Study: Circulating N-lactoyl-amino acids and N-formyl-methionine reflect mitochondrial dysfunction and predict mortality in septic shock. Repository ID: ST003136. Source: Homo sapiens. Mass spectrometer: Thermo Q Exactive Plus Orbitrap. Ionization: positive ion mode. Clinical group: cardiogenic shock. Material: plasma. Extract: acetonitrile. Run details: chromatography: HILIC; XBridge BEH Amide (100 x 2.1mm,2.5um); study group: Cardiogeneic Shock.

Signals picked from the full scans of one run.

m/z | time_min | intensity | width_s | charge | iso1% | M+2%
486.977 | 6.29 | 5.0e5 | 5 | - | - | -
192.074 | 6.29 | 4.0e5 | 4 | - | - | -
503.008 | 6.29 | 3.1e5 | 5 | - | - | -
568.980 | 6.29 | 2.4e5 | 4 | - | - | -
545.019 | 6.29 | 2.0e5 | 4 | - | - | -
654.940 | 6.29 | 1.3e5 | 6 | - | - | -
339.038 | 6.29 | 9.3e4 | 22 | - | - | -
198.085 | 6.31 | 7.5e5 | 8 | - | - | -
464.995 | 6.31 | 6.1e5 | 5 | - | - | -
443.013 | 6.31 | 4.0e5 | 6 | - | - | -
173.128 | 6.31 | 3.9e5 | 7 | - | - | -
244.079 | 6.31 | 3.3e5 | 5 | - | - | -
441.034 | 6.31 | 2.9e5 | 6 | - | - | -
151.048 | 6.31 | 2.8e5 | 8 | - | - | -
152.032 | 6.31 | 1.6e5 | 7 | - | - | -
539.094 | 6.31 | 1.2e5 | 5 | - | - | -
247.004 | 6.31 | 6.5e4 | 6 | - | - | -
673.090 | 6.33 | 8.9e5 | 6 | 1 | 43 | 39
353.023 | 6.33 | 6.7e5 | 6 | 1 | 21 | 20
155.043 | 6.33 | 6.6e5 | 7 | - | - | -
176.103 | 6.33 | 6.3e5 | 7 | 1 | 5 | -
695.072 | 6.33 | 5.9e5 | 6 | 1 | 53 | 41
375.005 | 6.33 | 5.4e5 | 6 | 1 | 17 | 17
717.054 | 6.33 | 4.7e5 | 6 | 1 | 49 | 32
162.076 | 6.33 | 3.1e5 | 7 | - | - | -
739.036 | 6.33 | 2.9e5 | 6 | 1 | 51 | 38
396.987 | 6.33 | 2.6e5 | 7 | 1 | 18 | 16
133.061 | 6.33 | 2.6e5 | 12 | - | - | -
239.064 | 6.33 | 2.4e5 | 4 | - | - | -
271.090 | 6.33 | 2.1e5 | 6 | - | - | -
148.060 | 6.33 | 1.7e5 | 6 | - | - | -
214.032 | 6.33 | 1.5e5 | 6 | - | - | -
222.079 | 6.33 | 1.4e5 | 5 | - | - | -
78.765 | 6.33 | 1.2e5 | 6 | - | - | -
144.065 | 6.33 | 8.3e4 | 9 | - | - | -
779.028 | 6.33 | 7.9e4 | 6 | - | - | -
98.060 | 6.33 | 7.8e4 | 21 | - | - | -
367.991 | 6.33 | 7.7e4 | 7 | - | - | -
219.097 | 6.33 | 7.4e4 | 5 | - | - | -
124.024 | 6.33 | 7.3e4 | 6 | - | - | -
314.095 | 6.33 | 7.0e4 | 5 | - | - | -
271.078 | 6.33 | 6.9e4 | 6 | - | - | -
85.040 | 6.33 | 6.3e4 | 22 | - | - | -
142.035 | 6.33 | 6.0e4 | 5 | - | - | -
167.048 | 6.33 | 5.4e4 | 8 | - | - | -
823.017 | 6.33 | 5.3e4 | 5 | - | - | -
85.048 | 6.33 | 5.3e4 | 18 | - | - | -
386.124 | 6.33 | 4.6e4 | 12 | - | - | -
159.076 | 6.35 | 5.2e5 | 8 | 1 | 9 | -
159.113 | 6.35 | 5.1e5 | 7 | - | - | -
285.069 | 6.35 | 4.3e5 | 6 | - | - | -
331.054 | 6.35 | 4.2e5 | 5 | - | - | -
165.051 | 6.35 | 3.6e5 | 8 | - | - | -
120.066 | 6.35 | 2.9e5 | 8 | - | - | -
263.087 | 6.35 | 2.7e5 | 7 | - | - | -
346.009 | 6.35 | 2.5e5 | 8 | - | - | -
132.102 | 6.35 | 1.4e5 | 88 | - | - | -
227.064 | 6.35 | 1.4e5 | 6 | - | - | -
278.124 | 6.35 | 1.4e5 | 5 | - | - | -
359.124 | 6.35 | 1.3e5 | 12 | - | - | -
182.081 | 6.35 | 1.3e5 | 6 | - | - | -
106.050 | 6.35 | 1.3e5 | 22 | - | - | -
143.154 | 6.35 | 1.3e5 | 7 | - | - | -
318.129 | 6.35 | 1.2e5 | 8 | - | - | -
351.012 | 6.35 | 1.2e5 | 17 | - | - | -
229.155 | 6.35 | 1.1e5 | 22 | - | - | -
166.086 | 6.35 | 1.1e5 | 7 | - | - | -
109.060 | 6.35 | 1.1e5 | 21 | - | - | -
156.070 | 6.35 | 1.0e5 | 7 | - | - | -
288.119 | 6.35 | 9.4e4 | 8 | - | - | -
187.144 | 6.35 | 8.8e4 | 7 | - | - | -
197.053 | 6.35 | 8.6e4 | 5 | - | - | -
263.055 | 6.35 | 8.1e4 | 6 | - | - | -
324.150 | 6.35 | 7.2e4 | 10 | - | - | -
261.076 | 6.35 | 6.5e4 | 8 | - | - | -
289.071 | 6.35 | 6.2e4 | 7 | - | - | -
217.155 | 6.35 | 5.9e4 | 11 | - | - | -
259.060 | 6.35 | 5.8e4 | 8 | - | - | -
261.144 | 6.35 | 5.8e4 | 5 | - | - | -
189.123 | 6.35 | 4.4e4 | 7 | - | - | -
92.037 | 6.35 | 4.4e4 | 18 | - | - | -
116.071 | 6.37 | 7.3e5 | 15 | - | - | -
257.074 | 6.37 | 6.9e5 | 13 | 1 | 11 | -
376.142 | 6.37 | 4.7e5 | 8 | - | - | -
185.032 | 6.37 | 4.1e5 | 8 | - | - | -
381.079 | 6.37 | 3.3e5 | 11 | - | - | -
102.055 | 6.37 | 3.0e5 | 15 | - | - | -
171.096 | 6.37 | 3.0e5 | 15 | - | - | -
214.058 | 6.37 | 1.9e5 | 13 | - | - | -
90.055 | 6.37 | 1.3e5 | 22 | - | - | -
156.083 | 6.37 | 1.3e5 | 13 | - | - | -
209.073 | 6.37 | 1.2e5 | 8 | - | - | -
130.086 | 6.37 | 1.2e5 | 24 | - | - | -
161.128 | 6.37 | 1.1e5 | 22 | - | - | -
264.090 | 6.37 | 9.4e4 | 10 | - | - | -
379.149 | 6.37 | 6.5e4 | 10 | - | - | -
136.076 | 6.37 | 6.4e4 | 21 | - | - | -
120.081 | 6.37 | 5.7e4 | 19 | - | - | -
171.016 | 6.37 | 5.4e4 | 6 | - | - | -
172.071 | 6.37 | 5.2e4 | 18 | - | - | -
